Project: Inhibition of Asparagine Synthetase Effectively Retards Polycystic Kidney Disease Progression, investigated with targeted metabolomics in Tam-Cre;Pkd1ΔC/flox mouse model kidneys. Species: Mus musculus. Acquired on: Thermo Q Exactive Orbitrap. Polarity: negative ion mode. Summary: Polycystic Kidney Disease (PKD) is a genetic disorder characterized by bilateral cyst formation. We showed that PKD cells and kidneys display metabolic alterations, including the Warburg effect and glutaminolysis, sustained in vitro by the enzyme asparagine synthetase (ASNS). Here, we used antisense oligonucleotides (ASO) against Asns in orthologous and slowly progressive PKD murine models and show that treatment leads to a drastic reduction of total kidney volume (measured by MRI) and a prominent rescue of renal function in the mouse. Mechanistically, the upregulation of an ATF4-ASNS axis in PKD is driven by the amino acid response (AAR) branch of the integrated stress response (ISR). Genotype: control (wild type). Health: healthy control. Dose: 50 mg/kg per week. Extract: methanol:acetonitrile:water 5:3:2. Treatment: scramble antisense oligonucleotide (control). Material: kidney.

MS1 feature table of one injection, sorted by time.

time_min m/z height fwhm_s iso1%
1.80 299.198 1.5e5 1 -
1.80 200.129 1.4e5 2 -
1.80 165.056 1.4e5 1 -
1.80 399.188 1.1e5 1 -
1.80 332.154 8.8e4 2 -
1.80 362.164 8.8e4 1 -
1.80 517.285 7.8e4 1 -
1.80 445.244 7.6e4 1 -
1.80 162.020 7.6e4 2 -
1.80 285.171 7.6e4 3 -
1.80 225.113 6.5e4 2 -
1.80 122.025 6.4e4 26 -
1.80 494.639 6.0e4 1 -
1.80 244.155 5.8e5 1 -
1.80 214.145 5.4e5 1 -
1.80 512.269 4.6e5 1 30
1.80 233.095 3.9e5 1 -
1.80 381.124 2.4e5 1 -
1.80 360.149 1.8e5 1 -
1.80 317.161 1.6e5 2 -
1.80 229.018 1.3e5 1 -
1.80 100.934 1.3e5 12 -
1.80 239.129 1.2e5 2 -
1.80 285.134 1.1e5 2 -
1.80 365.182 1.1e5 2 -
1.80 417.177 1.1e5 1 -
1.80 393.065 1.1e5 1 -
1.80 202.091 1.1e5 1 -
1.80 273.134 8.9e4 4 -
1.80 381.029 8.5e4 2 -
1.80 403.161 8.3e4 2 -
1.80 375.202 8.1e4 3 -
1.80 357.192 8.0e4 3 -
1.80 200.088 7.2e4 1 -
1.80 427.270 6.8e4 1 -
1.80 275.150 6.0e4 4 -
1.81 160.936 5.1e5 8 -
1.81 236.096 3.3e5 1 -
1.81 234.064 2.9e5 1 -
1.81 247.072 2.6e5 1 -
1.81 486.642 2.5e5 1 48
1.81 417.213 2.1e5 3 23
1.81 245.013 2.0e5 1 -
1.81 485.634 1.8e5 1 59
1.81 227.129 1.8e5 3 -
1.81 193.090 9.7e4 2 -
1.81 399.202 9.4e4 2 -
1.81 213.113 9.0e4 4 -
1.81 179.071 7.2e4 3 -
1.81 144.923 6.6e4 8 -
1.81 211.098 6.3e4 8 -
1.81 486.228 5.9e4 1 -
1.81 343.176 2.7e5 1 -
1.81 149.061 2.2e5 3 -
1.81 483.152 1.7e5 1 -
1.81 257.139 1.4e5 3 -
1.81 193.087 1.2e5 1 -
1.81 269.139 1.2e5 2 -
1.81 269.151 7.7e4 1 -
1.81 283.166 7.3e4 1 -
1.82 401.218 5.8e5 2 25
1.82 301.166 4.4e5 2 15
1.82 329.191 3.3e5 1 24
1.82 173.118 3.2e5 3 -
1.82 115.076 2.6e5 2 -
1.82 245.139 2.5e5 2 -
1.82 380.974 1.9e5 1 -
1.82 281.143 1.6e5 1 -
1.82 519.149 1.5e5 1 -
1.82 188.072 1.3e5 1 -
1.82 499.650 1.0e5 1 -
1.82 383.027 6.6e4 1 -
1.82 80.917 5.8e5 29 -
1.82 78.919 5.4e5 7 -
1.82 218.122 3.8e5 1 -
1.82 393.177 2.1e5 2 -
1.82 487.650 2.1e5 2 54
1.82 379.161 1.6e5 3 -
1.82 157.069 1.2e5 4 -
1.82 511.183 1.2e5 1 -
1.82 270.171 1.0e5 1 -
1.82 256.086 9.4e4 1 -
1.82 521.663 7.7e4 1 -
1.82 285.126 7.7e4 1 -
1.82 82.041 6.5e4 40 -
1.83 480.791 7.0e5 1 -
1.83 500.840 6.9e5 1 12
1.83 433.114 6.3e5 1 22
1.83 506.834 6.3e5 1 14
1.83 478.794 5.8e5 1 -
1.83 492.818 5.6e5 1 -
1.83 486.825 5.5e5 1 10
1.83 507.811 4.7e5 1 -
1.83 505.813 4.6e5 1 -
1.83 185.118 4.6e5 3 -
1.83 482.789 3.2e5 1 -
1.83 298.156 2.2e5 2 -
1.83 241.144 2.0e5 2 -
1.83 476.796 1.9e5 1 -
1.83 503.815 1.8e5 1 -
1.83 279.127 1.4e5 3 -
1.83 185.082 1.3e5 5 -
1.83 509.808 1.1e5 1 -
1.83 560.753 1.0e5 1 -
1.83 243.124 8.9e4 4 -
1.83 562.751 8.5e4 1 -
1.83 433.244 8.1e4 2 -
1.83 442.817 7.7e4 1 -
1.83 187.098 7.4e4 24 -
1.83 524.657 7.2e4 1 -
1.83 479.120 7.2e4 1 -
1.83 209.085 7.0e4 1 -
1.83 444.815 7.0e4 1 -
1.83 271.061 6.5e4 1 -
1.83 542.742 6.4e4 1 -
1.83 431.229 5.9e5 2 21
1.83 615.339 3.6e5 1 29
1.83 500.658 3.3e5 1 33
1.83 262.096 2.0e5 1 -
1.83 331.140 1.8e5 3 -
1.83 301.121 1.0e5 1 -
1.83 239.069 9.3e4 2 -
1.83 269.085 8.9e4 1 -
1.83 281.139 8.4e4 2 -
1.83 512.657 7.4e4 1 -
1.83 355.029 7.0e4 3 -
1.83 496.110 6.6e4 1 -
1.83 377.182 6.4e4 4 -
1.83 127.001 5.3e5 6 -
1.83 187.134 4.5e5 2 10
1.83 229.145 4.1e5 2 16
1.83 335.060 3.6e5 1 -
1.83 498.290 2.6e5 1 43
1.83 353.032 1.5e5 4 -
1.83 257.103 1.0e5 4 -
1.83 313.119 8.8e4 1 -
1.83 425.255 8.0e4 2 -
1.83 375.166 7.7e4 4 -
1.83 526.259 6.1e4 2 -
1.83 235.101 6.1e4 4 -
1.83 161.064 6.0e4 3 -
1.84 537.665 2.8e5 1 48
1.84 363.018 2.5e5 1 -
1.84 175.080 2.1e5 4 -
1.84 330.134 2.0e5 1 -
1.84 346.169 1.6e5 1 -
1.84 380.051 1.5e5 3 -
1.84 434.991 1.2e5 3 -
1.84 377.076 9.3e4 3 -
1.84 272.187 8.8e4 1 -
1.84 351.185 8.0e4 1 -
1.84 71.014 7.9e4 65 -
1.84 142.975 6.0e4 6 -
1.84 122.025 5.9e4 2 -
1.84 249.153 3.0e5 1 14
1.84 300.043 2.5e5 4 -
1.84 257.176 1.9e5 1 -
1.84 377.022 1.9e5 4 32
1.84 363.060 1.6e5 3 -
1.84 239.085 1.2e5 5 -
1.84 93.001 9.4e4 5 -
1.84 223.101 9.2e4 3 -
1.84 409.223 7.9e4 1 -
1.84 423.239 7.5e4 2 -
1.84 269.103 7.2e4 3 -
1.85 318.980 1.8e5 1 -
1.85 449.150 1.7e5 1 -
1.85 362.970 1.6e5 1 -
1.85 317.124 1.3e5 3 -
1.85 325.148 1.1e5 2 -
1.85 527.174 1.1e5 1 -
1.85 271.119 1.0e5 3 -
1.85 241.108 9.1e4 4 -
1.85 416.980 8.6e4 4 -
1.85 313.148 7.9e4 2 -
1.85 289.129 7.5e4 4 -
1.85 256.846 6.5e4 3 -
1.85 501.665 6.2e5 2 57
1.85 344.154 4.8e5 1 -
1.85 357.155 4.5e5 1 21
1.85 415.234 2.1e5 2 -
1.85 357.014 9.2e4 4 -
1.85 333.111 7.3e4 1 -
1.85 359.135 6.3e4 3 -
1.86 447.134 7.2e5 1 -
1.86 297.134 6.7e5 2 16
1.86 514.673 6.5e5 2 45
1.86 343.140 5.0e5 2 16
1.86 345.050 2.5e5 9 -
1.86 241.081 2.4e5 5 -
1.86 313.129 1.5e5 2 -
1.86 283.111 1.5e5 1 -
1.86 281.088 1.0e5 5 -
1.86 146.966 7.7e4 5 -
1.86 222.067 7.4e4 3 -
1.86 89.024 3.3e5 17 -
1.86 341.179 1.3e5 4 -
1.86 259.155 9.1e4 4 -
1.86 283.119 8.0e4 7 -
1.87 121.030 4.4e5 4 10
